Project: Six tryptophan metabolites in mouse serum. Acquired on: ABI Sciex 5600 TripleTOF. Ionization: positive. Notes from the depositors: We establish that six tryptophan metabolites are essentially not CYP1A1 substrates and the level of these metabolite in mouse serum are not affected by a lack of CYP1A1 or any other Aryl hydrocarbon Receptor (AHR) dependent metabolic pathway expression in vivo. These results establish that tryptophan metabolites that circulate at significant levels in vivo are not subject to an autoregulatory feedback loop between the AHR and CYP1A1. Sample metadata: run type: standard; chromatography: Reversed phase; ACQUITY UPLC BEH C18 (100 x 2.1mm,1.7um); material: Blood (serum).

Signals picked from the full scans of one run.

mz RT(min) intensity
829.5528 13.47 1.0e4
810.5208 13.47 7.5e3
522.3544 13.47 2.8e3
399.7628 13.47 2.5e3
821.5123 13.47 2.2e3
806.5674 13.51 2.3e5
812.5366 13.51 5.2e3
770.5737 13.51 4.5e3
479.3320 13.51 4.3e3
758.1443 13.51 3.3e3
920.2042 13.51 2.1e3
820.6257 13.51 2.1e3
807.6359 13.51 2.0e3
855.5758 13.51 1.7e3
319.1563 13.51 1.5e3
850.5896 13.51 1.5e3
820.5838 13.56 5.0e3
890.7578 13.56 4.0e3
785.6496 13.56 3.2e3
744.5941 13.56 2.4e3
422.7583 13.56 2.1e3
826.0450 13.56 1.9e3
866.5935 13.56 1.7e3
813.6065 13.60 7.8e3
524.3703 13.60 4.6e3
792.5489 13.60 4.3e3
812.0204 13.60 3.6e3
778.5409 13.60 2.7e3
338.1698 13.60 2.4e3
795.5712 13.60 2.4e3
860.6067 13.60 2.2e3
390.7709 13.60 2.1e3
788.6492 13.60 1.8e3
796.5842 13.64 7.8e3
802.5459 13.64 3.8e3
813.0422 13.64 3.3e3
906.5751 13.64 2.6e3
420.2457 13.64 2.1e3
745.5844 13.64 1.5e3
397.3859 13.64 1.5e3
